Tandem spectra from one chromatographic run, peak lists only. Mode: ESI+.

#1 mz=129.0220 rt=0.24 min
82.0149 12
82.0676 9
84.0831 40
86.9951 48
88.9909 10
90.9445 6
96.9904 10
100.0274 20
101.0213 9
105.0039 65
106.0042 12
106.9474 6
112.1155 7
118.0358 26
123.0158 100
124.0156 13
124.9969 8
125.0131 6

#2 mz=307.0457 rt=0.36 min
76.0238 48
77.0171 19
84.0458 100
85.0434 20
91.0580 20
91.9648 15
95.0503 14
119.9977 16
123.0590 22
125.0049 17
130.0698 16
133.0806 13
136.0787 31
142.0312 17
147.0817 15
154.0489 20
158.9727 15
163.9799 18
165.9952 14
169.9867 15
174.8949 16
174.9843 17
177.0146 18
177.0342 25
183.9867 17
184.0091 33
184.1826 17
185.0147 15
185.9689 22
187.0097 14
203.0295 15
217.9988 18
263.9817 30
281.9907 18
293.0241 17
303.9635 16

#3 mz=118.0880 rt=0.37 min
76.9322 4
92.0274 4
100.1151 15
102.0584 5
103.0551 9
104.9254 4
105.0049 4
105.0478 4
118.0880 100

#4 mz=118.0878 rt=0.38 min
79.9086 5
91.0573 13
100.1134 52
100.8617 5
102.0572 4
103.0511 13
118.0884 100

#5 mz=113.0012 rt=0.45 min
79.0560 8
94.9909 8
95.0639 8
96.0081 9
98.9855 14
113.0017 100

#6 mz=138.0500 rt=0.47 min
81.0704 4
82.0425 23
83.0281 2
92.0271 6
93.0104 3
93.0251 3
94.0416 35
108.0558 2
110.0011 2
110.0366 100
112.0519 12
118.0136 3
119.0369 80
120.0057 2
120.0406 5
121.0242 3
128.0453 5
138.0489 57

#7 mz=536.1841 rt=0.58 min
110.0351 3
119.0363 2
136.0635 100
137.0476 77
138.0489 10
268.1066 15
269.1108 2

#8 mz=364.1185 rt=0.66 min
76.0264 3
77.0276 3
81.0406 2
84.0465 13
85.0133 5
86.0115 4
86.0992 2
87.0278 6
89.0068 7
94.0404 4
97.0313 4
110.0362 3
111.0388 3
114.0404 5
115.0285 3
116.0211 4
119.0381 10
130.0319 3
130.0483 3
132.0564 3
135.0300 8
136.0638 14
137.0473 100
140.9761 3
144.0155 4
152.0257 3
152.0586 41
153.0489 4
153.0658 5
154.9949 3
162.0196 2
217.0670 6
235.0804 3
276.0804 3
362.0813 6
364.1195 5

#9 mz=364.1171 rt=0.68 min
76.0235 5
84.0471 19
85.0094 3
85.0410 3
86.0073 3
86.0987 5
87.0267 8
88.0228 6
89.0065 6
94.0387 4
97.0338 3
101.9564 3
109.0455 3
110.0379 10
114.0386 3
122.9769 3
128.0447 3
130.0519 3
134.0497 3
135.0321 10
136.0631 26
137.0472 100
138.0512 3
144.0711 3
152.0591 42
152.8040 4
153.0442 9
170.0570 3
171.0125 6
187.0813 3
203.0406 3
204.0130 3
217.0618 3
245.9746 4
278.8793 4
283.9853 3

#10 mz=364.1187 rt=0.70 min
74.9776 3
81.0612 6
83.0624 2
84.0464 15
85.0132 3
87.0272 2
88.0229 4
89.0076 4
94.0458 2
97.0310 7
111.0420 3
114.0398 4
116.0163 6
130.0459 9
135.0325 5
136.0277 3
136.0634 9
137.0468 100
138.0529 6
142.0366 3
152.0581 34
153.0403 5
153.0607 4
155.0817 3
156.9714 3
161.0269 3
162.0198 2
169.0600 3
170.0311 2
170.0633 2
171.9815 3
188.9289 3
199.9942 3
217.0676 7
262.8602 3
355.0760 2

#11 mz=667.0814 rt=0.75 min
97.0310 14
123.0675 3
136.0623 100
137.0523 7
137.0649 8
138.0254 3
178.0735 3
290.9762 2
320.0229 2
348.0714 17
356.8914 2
430.8993 2

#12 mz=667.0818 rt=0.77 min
97.0320 3
119.0366 3
136.0638 100
137.0507 7
137.0660 13
171.0201 2
183.1216 2
204.0364 4
232.0851 2
250.0955 3
265.0302 2
348.0706 23

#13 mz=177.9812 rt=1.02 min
78.9958 14
85.0311 15
90.9486 17
91.0566 100
96.9311 12
97.0065 5
103.0286 6
105.0054 15
125.0160 11
131.0062 25
149.0280 10
154.9124 8
158.8630 8
158.9714 9
159.9652 12
172.9526 10

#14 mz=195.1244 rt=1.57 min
83.9461 13
91.0558 11
99.0035 10
105.0428 5
107.0504 35
108.9615 8
110.1091 12
117.0181 7
125.0237 13
131.9741 6
135.0005 9
135.0461 100
135.0816 7
137.0455 12
143.0556 12
170.9140 17
180.9063 4
188.9103 8
188.9311 5
190.9648 14
192.9879 7
195.1217 7

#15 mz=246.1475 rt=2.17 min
81.0735 11
84.0805 12
85.0311 100
86.1001 10
87.0796 20
88.9939 9
90.0577 36
92.0513 12
96.0448 9
109.0285 9
110.0714 11
114.0912 24
124.0872 9
127.9788 10
132.0734 26
133.9886 8
135.0837 8
137.0602 12
141.0738 12
142.0322 9
146.0635 8
150.0547 7
153.0547 10
157.0339 13
157.0721 11
159.0265 10
168.1153 9
175.0777 7
186.0430 10
191.0566 8
191.1102 10
212.0827 12
213.0725 11
229.1037 9
237.0351 10
246.1448 33

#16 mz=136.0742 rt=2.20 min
91.0559 23
92.0237 24
107.0507 20
109.0691 31
109.9579 24
119.0379 100
128.9886 26

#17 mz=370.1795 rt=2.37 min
77.0434 4
86.0996 6
93.0697 4
95.0868 9
104.0578 4
108.0679 6
120.0823 5
123.0334 4
125.0204 11
126.0271 23
127.0119 4
127.0335 100
128.0337 4
130.1121 4
139.0406 5
143.0319 5
150.0282 3
152.0401 4
153.0547 7
163.1266 4
184.0812 6
185.0981 22
186.1034 5
196.1008 3
207.0940 4
221.1102 4
224.1094 4
247.0803 4
265.1398 20
267.1183 24
268.1217 11
281.1433 4
283.1170 5
324.2071 7
326.1928 14
370.1817 10

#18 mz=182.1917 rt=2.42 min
81.0362 7
81.0467 6
83.0878 37
84.0900 7
95.0566 10
97.9707 6
99.0466 6
100.1132 20
104.9525 6
105.0447 7
107.0504 7
118.0411 8
135.0797 15
136.0908 5
150.9888 3
182.1927 100

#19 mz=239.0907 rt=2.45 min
81.0343 10
95.0862 8
103.0567 9
119.0496 12
171.0559 7
174.9044 4
175.1087 8
184.0730 8
239.0888 100

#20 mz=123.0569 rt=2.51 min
78.0349 46
80.0509 35
96.0436 8
123.0548 100

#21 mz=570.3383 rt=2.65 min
79.0529 6
83.0518 3
86.0977 35
87.1032 3
91.0570 3
93.0727 4
97.0272 3
104.1092 23
105.0710 5
107.0869 2
116.9966 2
125.0009 39
127.0284 3
129.0737 5
133.0650 3
133.1037 3
136.0722 3
138.0553 2
145.1012 3
167.0629 2
178.0774 4
183.0862 3
184.0742 100
185.0770 10
196.0627 3
199.0958 2
217.0999 3
231.1783 3
320.0986 2
322.1094 3
372.4450 2
377.1327 3
412.2137 3
430.1996 2
568.3267 8
570.3303 4

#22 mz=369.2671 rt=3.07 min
79.0567 36
81.0339 7
84.0821 12
85.0303 100
86.0988 6
91.0533 16
93.0735 16
95.0511 6
95.0893 9
99.0826 6
105.0459 10
105.0738 11
109.0723 7
117.0697 6
125.0949 6
129.0723 9
131.0842 12
135.0815 11
141.0729 7
142.9789 6
144.1041 10
151.1160 7
152.0003 6
154.1268 8
157.0958 6
166.9299 6
171.1270 8
175.0385 6
241.0083 8
257.1719 8
277.2177 10
284.1013 6
328.2895 6
333.2104 7
337.0693 6
367.2450 9

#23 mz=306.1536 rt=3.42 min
76.0237 23
79.0566 36
81.0720 39
86.0969 43
94.9461 23
95.0898 35
102.0941 100
104.1097 44
105.0460 16
105.0774 20
106.9491 21
124.0241 21
125.0013 25
130.9982 17
134.9962 24
135.0791 16
156.0918 16
174.9455 19
178.1255 16
184.0784 34
188.9252 16
190.9259 19
199.9400 91
213.9546 19
214.9606 19
216.9821 25
223.9994 17
231.9295 39
231.9536 15
234.9481 21
257.0157 18
258.0063 33
259.0108 17
269.9756 17
272.9868 19
300.0323 26

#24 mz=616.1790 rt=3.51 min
86.0988 13
104.1072 4
125.0017 14
184.0744 29
186.0823 3
469.1126 4
471.1310 3
472.1271 2
482.1158 4
483.1282 14
484.1260 6
485.1346 3
495.1480 3
496.1518 11
497.1457 40
498.0805 2
498.1510 100
499.1527 41
500.1598 6
501.1543 3
555.1674 7
557.1633 83
558.1696 31
559.1707 6
559.2703 2
560.1580 2
614.1832 7
616.1782 80

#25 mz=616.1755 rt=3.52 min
81.0732 2
86.0984 12
124.9996 8
143.0166 3
184.0737 25
468.1031 3
481.1269 4
482.1162 3
483.1266 14
484.1286 8
485.1333 3
495.1499 6
496.1560 7
497.1432 37
498.1501 100
499.1511 26
500.1549 3
543.1456 2
555.1716 6
556.1700 3
557.1620 58
558.1686 20
559.1740 7
614.1787 5
616.1750 71

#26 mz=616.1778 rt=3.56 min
86.0969 6
87.0475 3
125.0012 8
161.1001 2
184.0777 12
467.1013 2
469.1049 3
470.1189 3
471.1300 2
482.1172 2
483.1313 16
484.1306 7
495.1345 3
496.1515 7
497.1447 39
498.1513 100
499.1530 29
500.1536 7
555.1657 2
557.1663 54
558.1659 23
559.1620 3
614.1789 4
616.1805 52

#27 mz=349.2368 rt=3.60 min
86.0956 5
90.0592 9
91.0559 9
93.9593 6
96.0799 5
109.1067 5
119.0354 5
119.0751 7
119.0902 6
132.9988 5
136.0608 10
141.0735 5
145.0674 9
146.0147 5
148.0585 6
153.9927 6
159.1180 5
163.1527 7
174.9268 5
184.0801 5
189.0402 6
200.0087 7
201.0214 6
205.9359 6
211.0215 12
214.0587 6
216.9734 6
231.9571 5
248.8012 7
260.0766 6
279.1561 8
304.0179 6
310.0960 6
335.0498 5
347.2170 8
349.2361 100

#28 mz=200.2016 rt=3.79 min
82.9233 5
84.0816 23
97.1061 12
103.9583 7
114.9474 13
117.9551 10
123.1162 5
129.9360 7
132.9595 22
136.1146 10
142.0732 6
153.9570 11
177.0083 10
200.2034 100

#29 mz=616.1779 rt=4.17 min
83.0866 10
86.0983 16
97.0642 5
104.1090 8
123.0831 8
141.0742 5
158.1567 5
172.1079 5
175.0090 5
183.0047 6
184.0763 25
185.0506 4
264.2729 5
279.0743 5
283.0482 5
295.1088 4
470.1089 6
480.2998 6
482.1145 7
483.1315 24
484.1440 6
485.1393 8
496.1559 9
497.1408 47
498.1497 100
499.1571 34
500.1600 7
518.8845 5
528.1266 8
555.1689 12
556.1937 4
557.1646 67
558.1658 45
559.1686 8
614.1839 10
616.1769 70

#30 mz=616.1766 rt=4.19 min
86.0987 6
93.0729 8
95.0862 3
102.0591 3
116.0702 3
121.1045 4
122.0595 4
125.0015 6
126.0646 3
144.0672 3
154.9986 4
164.0717 8
181.0944 3
184.0755 14
191.0261 4
221.0249 3
230.0044 4
348.0759 4
468.1103 5
482.1182 4
483.1137 8
484.1267 4
487.1254 4
495.1372 5
496.1548 6
497.1432 31
498.1514 100
499.1535 34
500.1523 3
506.3749 3
555.1638 5
557.1631 70
558.1639 20
559.1670 5
614.1749 4
616.1775 19

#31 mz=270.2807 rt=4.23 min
81.0733 7
85.1036 12
111.0015 8
126.9771 6
134.9658 8
137.0495 23
174.0486 10
225.9526 6
227.0682 7
240.9329 7
268.2643 4
270.2826 100

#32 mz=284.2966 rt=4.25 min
85.0642 3
88.0807 3
95.0884 3
102.0919 16
117.1132 4
123.1199 3
127.1109 5
135.1199 6
140.1027 2
146.9595 3
149.0495 3
152.9765 3
160.0966 3
160.9883 3
179.0284 3
183.1219 4
186.1915 4
205.8897 3
206.9322 3
208.9507 3
210.8804 4
215.8895 3
217.8847 3
240.2340 3
241.2786 2
246.9098 3
251.9117 3
284.2987 100

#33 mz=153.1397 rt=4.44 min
82.0319 7
91.9051 6
96.0487 7
96.0853 16
102.0246 7
106.0668 9
110.9155 6
118.9721 9
130.9205 8
133.0861 7
134.9749 11
150.0760 6
153.1406 100

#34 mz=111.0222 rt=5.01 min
88.0077 18
89.0031 5
92.9510 9
93.0043 12
97.0116 100
98.0099 26
102.9576 6
106.0150 45
106.0654 8
106.9493 4
107.0137 19
108.9620 8

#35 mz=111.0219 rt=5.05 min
74.9408 5
88.0099 26
92.0500 4
97.0114 82
98.0068 8
106.0160 100
106.0950 5
107.0133 7

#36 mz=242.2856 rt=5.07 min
92.9483 10
93.0368 9
109.0870 6
111.0396 21
113.0221 30
113.0733 11
114.0160 8
126.9870 7
128.0347 10
129.0462 25
130.0645 10
131.0278 28
139.1359 9
142.0345 11
145.0133 5
145.0447 11
157.9912 7
160.0576 10
161.1100 13
175.0670 8
197.9934 7
205.1178 8
221.1469 11
242.2883 100

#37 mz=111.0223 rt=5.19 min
82.0666 10
88.0069 17
89.0037 8
93.0444 5
97.0119 100
98.0083 25
106.0169 79
107.0150 35

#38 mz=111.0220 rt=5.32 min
83.0636 17
84.9473 15
87.0841 6
88.0046 73
93.0026 18
93.0393 14
97.0099 100
98.0060 11
104.9526 9
106.0215 33
107.0150 40

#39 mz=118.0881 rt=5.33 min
75.9386 16
76.9356 45
77.0400 15
91.9619 5
94.9448 100
97.0101 19
98.0098 17
100.1147 32
111.0607 20
112.9523 15
115.9682 21
118.0859 42

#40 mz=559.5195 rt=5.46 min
77.0442 3
80.0504 3
87.0464 5
105.0677 4
122.0641 3
126.0677 2
161.0916 2
171.8833 4
184.0719 3
199.0054 3
207.1444 3
247.0117 3
248.0137 3
279.1905 2
294.3148 2
325.3304 2
349.0215 2
349.2137 2
419.2762 3
422.3344 3
457.2752 5
515.3217 4
537.2596 5
557.3243 3
559.5185 100

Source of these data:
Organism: Mus musculus
Instrument: maXis
Preparation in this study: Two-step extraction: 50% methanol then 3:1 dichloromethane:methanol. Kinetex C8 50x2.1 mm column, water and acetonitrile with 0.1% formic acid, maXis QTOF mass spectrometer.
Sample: health: uninfected control; material: heart tissue
Data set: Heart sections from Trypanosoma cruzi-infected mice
